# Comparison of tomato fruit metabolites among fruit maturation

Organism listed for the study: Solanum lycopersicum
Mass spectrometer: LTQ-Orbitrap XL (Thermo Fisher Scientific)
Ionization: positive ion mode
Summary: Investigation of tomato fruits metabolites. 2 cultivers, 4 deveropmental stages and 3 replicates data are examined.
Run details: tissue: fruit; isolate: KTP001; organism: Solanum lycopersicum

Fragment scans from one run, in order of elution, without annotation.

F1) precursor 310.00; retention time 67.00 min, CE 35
mass/charge:
202.01 203.95 243.99 245.97 267.87 281.90 292.16 309.89
int:
4.9 7.6 17.4 32.8 42.7 92.6 3.9 100.0

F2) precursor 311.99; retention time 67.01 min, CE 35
mass/charge:
113.94 203.86 205.84 245.92 247.95 267.19 269.78 283.29 283.90 284.88 294.05 311.92
int:
4.1 11.0 6.4 38.0 18.9 4.1 43.5 9.1 100.0 5.5 15.1 92.7

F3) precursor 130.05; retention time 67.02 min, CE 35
mass/charge:
83.83 109.90 111.99 121.44 129.84
int:
26.6 3.2 1.5 3.8 100.0

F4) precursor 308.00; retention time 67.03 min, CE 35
mass/charge:
201.91 207.94 208.94 243.94 245.08 265.84 279.90 290.13 307.94
int:
15.8 4.6 5.5 55.2 6.5 39.6 93.1 5.4 100.0

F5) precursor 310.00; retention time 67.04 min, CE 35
mass/charge:
201.89 203.89 243.95 245.13 245.93 246.89 267.83 281.94 292.18 309.88
int:
4.6 8.7 18.9 4.5 36.2 4.4 43.1 99.5 4.4 100.0

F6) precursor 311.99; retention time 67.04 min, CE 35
mass/charge:
113.90 203.88 205.85 245.98 247.00 247.98 266.06 267.06 269.90 283.87 294.00 311.91
int:
4.6 10.7 4.3 34.5 7.3 18.3 4.3 4.4 34.2 100.0 13.7 90.5

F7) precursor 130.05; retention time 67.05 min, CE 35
mass/charge:
83.81 109.92 112.07 121.43 129.86
int:
25.2 2.1 1.5 2.2 100.0

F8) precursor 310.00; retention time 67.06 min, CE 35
mass/charge:
203.88 243.86 245.97 267.85 281.86 292.11 309.98
int:
7.9 16.8 32.7 41.9 100.0 5.3 94.6

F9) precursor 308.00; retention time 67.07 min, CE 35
mass/charge:
201.87 209.00 243.92 245.02 265.82 279.89 290.08 308.02
int:
15.4 5.3 55.7 6.7 40.9 100.0 8.2 99.1

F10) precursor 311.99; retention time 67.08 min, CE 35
mass/charge:
113.90 203.91 245.87 247.04 248.05 269.77 283.90 293.94 294.95 311.88
int:
5.1 9.2 32.6 6.4 11.3 37.7 100.0 15.4 4.4 79.5

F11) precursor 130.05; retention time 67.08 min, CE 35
mass/charge:
83.78 109.87 111.92 121.32 129.90
int:
27.6 2.8 1.4 2.7 100.0

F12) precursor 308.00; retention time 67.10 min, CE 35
mass/charge:
201.93 208.87 243.93 245.09 265.82 279.88 290.09 307.86
int:
15.7 3.9 51.5 7.6 41.8 95.7 5.7 100.0

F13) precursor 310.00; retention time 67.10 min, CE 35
mass/charge:
201.84 203.95 243.88 245.99 246.96 267.89 281.86 292.21 309.86
int:
4.4 10.6 16.1 33.7 6.0 45.7 92.7 4.6 100.0

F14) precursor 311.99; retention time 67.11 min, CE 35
mass/charge:
113.87 203.94 205.89 210.96 245.89 247.90 248.92 269.86 283.92 294.01 295.05 312.01
int:
5.3 9.7 4.8 4.2 30.3 18.7 4.2 44.2 100.0 16.3 4.1 93.4

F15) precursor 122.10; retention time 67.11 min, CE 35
mass/charge:
100.90 121.87
int:
0.7 100.0

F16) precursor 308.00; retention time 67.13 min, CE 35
mass/charge:
201.96 208.95 243.89 245.06 265.83 279.88 290.13 307.95
int:
13.4 4.3 53.9 8.7 41.8 100.0 6.4 96.1

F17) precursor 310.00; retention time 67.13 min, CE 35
mass/charge:
201.92 203.85 243.91 245.99 246.87 267.90 281.89 291.97 309.92
int:
5.1 9.9 18.2 37.0 4.6 42.8 97.7 6.3 100.0

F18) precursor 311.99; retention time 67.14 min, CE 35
mass/charge:
203.79 245.93 247.07 248.10 269.86 283.89 294.00 311.96
int:
7.6 28.5 5.0 18.3 31.7 100.0 16.4 83.9

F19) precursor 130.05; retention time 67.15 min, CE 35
mass/charge:
83.80 101.80 109.80 111.81 121.41 129.87
int:
26.6 1.2 3.0 1.1 2.2 100.0

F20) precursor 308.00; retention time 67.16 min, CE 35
mass/charge:
201.98 207.94 209.04 243.92 244.98 265.86 279.90 290.06 307.92
int:
15.3 5.0 4.9 55.2 7.1 42.8 94.4 5.4 100.0

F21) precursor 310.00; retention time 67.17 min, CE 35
mass/charge:
202.00 203.84 243.92 245.92 247.02 267.81 281.95 292.13 309.90
int:
4.3 11.3 21.0 35.7 4.9 42.7 99.3 4.4 100.0

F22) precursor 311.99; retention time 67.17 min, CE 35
mass/charge:
113.80 203.82 205.88 245.89 247.03 247.97 269.91 283.91 294.04 295.01 311.95
int:
4.5 7.1 4.7 41.8 6.0 17.9 37.5 100.0 18.8 8.4 91.7

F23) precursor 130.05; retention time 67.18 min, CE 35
mass/charge:
83.76 109.83 111.87 121.38 129.87
int:
27.3 3.2 1.7 3.4 100.0

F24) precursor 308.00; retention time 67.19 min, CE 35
mass/charge:
201.96 243.92 244.99 265.87 279.87 280.81 290.14 307.89
int:
13.5 49.1 8.4 42.2 93.6 4.4 7.7 100.0

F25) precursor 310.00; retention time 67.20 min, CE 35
mass/charge:
201.98 203.87 244.00 245.94 247.07 267.88 281.89 291.91 309.87
int:
4.1 7.9 18.3 31.6 4.4 41.0 96.9 4.8 100.0

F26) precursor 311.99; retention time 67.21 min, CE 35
mass/charge:
203.89 245.89 246.92 247.98 269.76 283.84 293.99 294.92 312.03
int:
9.1 28.6 6.8 15.9 38.2 100.0 13.3 4.9 79.5

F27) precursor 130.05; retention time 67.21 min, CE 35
mass/charge:
83.77 101.97 109.89 111.99 121.36 129.85
int:
26.9 1.1 2.9 1.8 2.9 100.0

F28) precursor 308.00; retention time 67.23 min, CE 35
mass/charge:
201.85 208.04 209.06 243.92 245.03 265.82 279.94 290.10 307.92
int:
17.7 4.8 4.7 59.2 10.2 41.8 100.0 7.1 99.5

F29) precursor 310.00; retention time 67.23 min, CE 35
mass/charge:
203.85 243.95 245.95 267.84 281.97 292.03 309.90
int:
9.6 18.4 35.3 42.7 98.7 7.2 100.0

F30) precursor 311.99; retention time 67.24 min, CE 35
mass/charge:
203.91 205.93 210.01 245.94 247.24 247.88 269.79 283.91 294.02 294.99 311.94
int:
9.3 4.3 4.5 37.5 6.6 12.7 39.6 100.0 13.3 4.9 84.2

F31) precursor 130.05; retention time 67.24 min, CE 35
mass/charge:
83.78 109.97 111.91 121.33 129.84
int:
27.2 2.5 1.2 2.6 100.0

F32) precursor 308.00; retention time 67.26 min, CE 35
mass/charge:
201.94 207.98 209.04 243.99 245.01 265.88 279.89 290.08 307.86
int:
14.3 4.1 6.2 51.4 5.7 43.0 95.7 7.7 100.0

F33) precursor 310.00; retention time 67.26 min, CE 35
mass/charge:
203.92 243.90 245.25 245.96 267.90 281.92 292.06 309.90
int:
8.1 17.9 4.6 35.5 42.4 97.3 5.6 100.0

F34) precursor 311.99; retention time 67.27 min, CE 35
mass/charge:
203.88 205.75 245.99 247.12 247.96 266.10 269.91 283.91 293.88 294.94 311.95
int:
7.1 4.4 31.3 7.5 12.4 4.0 46.0 100.0 15.4 6.5 97.7

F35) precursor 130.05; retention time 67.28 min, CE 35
mass/charge:
83.82 109.86 112.02 121.43 129.85
int:
27.4 2.8 1.7 3.3 100.0

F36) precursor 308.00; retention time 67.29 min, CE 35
mass/charge:
201.84 208.02 208.97 243.92 245.01 265.82 279.87 289.95 307.96
int:
15.4 4.6 4.7 55.7 7.7 42.4 95.7 7.0 100.0

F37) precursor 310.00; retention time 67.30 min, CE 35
mass/charge:
203.81 243.92 245.30 245.96 246.89 267.87 281.91 291.88 309.88
int:
8.8 17.8 4.3 34.2 4.7 42.6 100.0 8.1 97.3

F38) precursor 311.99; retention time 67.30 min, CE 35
mass/charge:
114.09 203.83 205.88 210.07 245.98 246.96 248.03 269.79 283.89 293.97 311.97
int:
4.1 6.5 6.7 4.7 34.3 5.2 19.6 39.5 100.0 14.6 77.3

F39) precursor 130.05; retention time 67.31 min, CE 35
mass/charge:
83.88 109.90 111.95 121.44 129.90
int:
26.4 2.9 1.4 3.0 100.0

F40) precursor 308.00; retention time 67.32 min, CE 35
mass/charge:
201.83 208.01 208.90 243.92 244.89 265.88 279.90 290.08 307.90
int:
14.9 4.2 4.2 57.6 6.4 41.1 93.7 8.5 100.0
